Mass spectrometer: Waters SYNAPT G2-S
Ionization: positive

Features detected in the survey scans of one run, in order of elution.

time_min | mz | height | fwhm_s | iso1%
14.34 | 843.504 | 3.8e3 | 21 | -
14.34 | 841.536 | 3.4e3 | 30 | -
14.40 | 730.183 | 4.6e3 | 21 | -
14.40 | 840.551 | 4.2e3 | 34 | -
14.46 | 770.565 | 6.8e3 | 47 | -
14.46 | 820.793 | 5.9e3 | 30 | -
14.46 | 798.393 | 5.7e3 | 30 | -
14.46 | 848.492 | 5.5e3 | 21 | -
14.46 | 763.779 | 4.3e3 | 30 | -
14.55 | 363.115 | 5.6e3 | 17 | -
14.55 | 764.992 | 5.4e3 | 42 | -
14.55 | 839.759 | 4.8e3 | 30 | -
14.55 | 801.673 | 3.8e3 | 25 | -
14.55 | 810.297 | 3.4e3 | 34 | -
14.55 | 826.145 | 2.7e3 | 34 | -
14.61 | 841.248 | 5.1e3 | 30 | -
14.61 | 763.057 | 4.7e3 | 30 | -
14.61 | 820.416 | 4.3e3 | 30 | -
14.61 | 830.409 | 3.6e3 | 34 | -
14.69 | 798.408 | 5.3e3 | 30 | -
14.69 | 783.396 | 4.3e3 | 25 | -
14.75 | 651.112 | 9.4e3 | 44 | -
14.75 | 825.774 | 6.0e3 | 16 | -
14.75 | 810.280 | 4.8e3 | 21 | -
14.75 | 635.137 | 4.8e3 | 39 | -
14.75 | 839.414 | 4.5e3 | 30 | -
14.75 | 848.855 | 4.1e3 | 60 | -
14.75 | 749.280 | 3.9e3 | 26 | -
14.75 | 812.095 | 3.3e3 | 39 | -
14.75 | 748.386 | 2.9e3 | 34 | -
14.84 | 830.867 | 5.1e3 | 21 | -
14.84 | 775.207 | 5.0e3 | 44 | -
14.84 | 828.978 | 4.9e3 | 26 | -
14.84 | 172.108 | 4.8e3 | 35 | -
14.84 | 484.114 | 4.2e3 | 44 | -
14.84 | 812.386 | 3.7e3 | 47 | -
14.84 | 764.517 | 3.2e3 | 21 | -
14.84 | 842.426 | 3.1e3 | 47 | -
14.84 | 763.644 | 3.0e3 | 26 | -
14.84 | 720.395 | 2.7e3 | 21 | -
14.90 | 688.888 | 9.0e3 | 16 | -
14.90 | 758.382 | 8.3e3 | 25 | -
14.90 | 701.663 | 6.7e3 | 12 | -
14.90 | 689.353 | 6.6e3 | 21 | -
14.90 | 763.037 | 6.6e3 | 16 | 103
14.90 | 764.807 | 6.3e3 | 39 | -
14.90 | 829.326 | 5.7e3 | 39 | -
14.90 | 816.144 | 5.3e3 | 21 | -
14.90 | 773.382 | 4.9e3 | 26 | -
14.90 | 749.963 | 4.2e3 | 25 | -
14.90 | 136.062 | 3.8e3 | 51 | -
14.90 | 818.051 | 3.5e3 | 30 | -
14.90 | 817.781 | 3.2e3 | 21 | -
14.96 | 689.048 | 9.6e3 | 26 | -
14.96 | 759.636 | 7.5e3 | 16 | 180
14.96 | 814.521 | 7.4e3 | 30 | -
14.96 | 817.865 | 7.1e3 | 25 | -
14.96 | 829.239 | 6.7e3 | 30 | -
14.96 | 814.592 | 5.8e3 | 25 | -
14.96 | 348.069 | 5.5e3 | 68 | -
14.96 | 764.948 | 3.9e3 | 30 | -
14.96 | 814.277 | 3.9e3 | 25 | -
15.04 | 746.051 | 5.7e3 | 16 | -
15.04 | 158.092 | 5.7e3 | 42 | -
15.11 | 508.757 | 7.1e3 | 30 | -
15.11 | 760.053 | 5.2e3 | 17 | -
15.11 | 527.156 | 5.1e3 | 34 | -
15.11 | 832.411 | 3.6e3 | 17 | -
15.11 | 816.408 | 2.9e3 | 21 | -
15.11 | 848.426 | 2.2e3 | 21 | -
15.19 | 404.173 | 7.0e3 | 30 | -
15.19 | 360.184 | 3.9e3 | 25 | -
15.19 | 642.307 | 2.6e3 | 21 | -
15.19 | 261.144 | 2.1e3 | 43 | -
15.25 | 317.218 | 7.5e3 | 26 | 22
15.25 | 297.144 | 2.7e3 | 38 | -
15.25 | 118.086 | 2.5e3 | 55 | -
15.25 | 710.074 | 2.2e3 | 16 | -
15.25 | 710.215 | 2.1e3 | 21 | -
15.25 | 709.927 | 1.8e3 | 16 | -
15.33 | 347.120 | 9.4e3 | 26 | 16
15.33 | 619.252 | 6.7e3 | 33 | -
15.33 | 205.155 | 5.7e3 | 38 | -
15.33 | 130.086 | 2.2e3 | 24 | -
15.33 | 657.209 | 2.1e3 | 16 | -
15.33 | 365.106 | 1.6e3 | 33 | -
15.33 | 451.735 | 1.5e3 | 17 | -
15.39 | 385.725 | 2.5e3 | 17 | -
15.39 | 542.147 | 2.2e3 | 29 | -
15.39 | 347.228 | 2.2e3 | 21 | -
15.39 | 648.268 | 2.1e3 | 33 | -
15.39 | 251.114 | 1.6e3 | 21 | -
15.39 | 193.109 | 1.2e3 | 21 | -
15.39 | 358.306 | 9.9e2 | 21 | -
15.39 | 310.187 | 9.4e2 | 21 | -
15.45 | 104.107 | 2.5e3 | 38 | -
15.45 | 193.131 | 1.6e3 | 41 | -
15.45 | 783.643 | 1.5e3 | 26 | -
15.45 | 483.110 | 1.4e3 | 21 | -
15.45 | 412.247 | 1.3e3 | 21 | -
